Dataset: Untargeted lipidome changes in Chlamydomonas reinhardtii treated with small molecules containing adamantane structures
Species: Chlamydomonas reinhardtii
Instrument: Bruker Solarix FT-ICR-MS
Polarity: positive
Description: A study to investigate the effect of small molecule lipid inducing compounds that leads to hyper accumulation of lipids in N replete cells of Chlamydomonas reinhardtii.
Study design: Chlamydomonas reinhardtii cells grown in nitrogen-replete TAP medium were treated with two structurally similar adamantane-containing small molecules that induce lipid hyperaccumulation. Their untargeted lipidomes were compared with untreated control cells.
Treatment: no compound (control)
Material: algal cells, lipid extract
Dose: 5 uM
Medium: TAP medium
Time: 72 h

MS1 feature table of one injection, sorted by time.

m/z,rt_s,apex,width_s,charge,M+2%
792.613,1519,5.7e6,17,-,-
792.570,1519,3.9e6,16,-,-
366.787,1519,2.3e6,5,-,-
185.631,1519,2.1e6,13,-,-
791.512,1520,3.7e6,17,1,-
1940.528,1520,4.6e6,6,-,-
371.265,1520,4.6e6,5,-,-
742.012,1520,3.4e6,14,1,-
235.514,1520,3.0e6,15,3,-
235.509,1520,2.8e6,16,3,-
176.634,1520,1.9e6,15,-,-
601.504,1521,8.8e6,13,1,-
247.501,1521,3.7e6,14,3,-
732.662,1521,3.4e6,7,-,-
758.685,1521,3.1e6,7,-,-
353.242,1521,3.1e6,14,2,-
244.198,1521,2.6e6,9,3,-
874.532,1521,2.4e6,16,-,-
827.581,1522,4.2e6,10,-,-
189.641,1522,3.1e6,6,-,-
247.512,1522,3.1e6,15,3,-
247.518,1522,2.3e6,13,-,-
1484.264,1522,2.2e6,6,1,-
601.469,1522,2.1e6,12,-,-
371.760,1522,6.1e6,10,2,-
2225.297,1522,3.2e6,7,1,93
706.337,1522,2.7e6,13,1,-
185.628,1522,2.5e6,15,-,-
1485.768,1523,3.0e6,7,-,-
1944.750,1523,2.8e6,10,-,-
827.535,1523,2.5e6,16,1,-
247.495,1523,2.3e6,14,-,-
183.138,1524,4.1e6,8,-,-
828.587,1524,2.3e6,12,-,-
421.804,1524,3.5e6,13,2,-
744.371,1524,2.5e6,15,-,-
742.597,1525,4.2e6,15,1,-
816.496,1525,4.1e6,15,-,-
371.227,1525,4.0e6,16,-,-
1445.578,1525,3.3e6,13,1,40
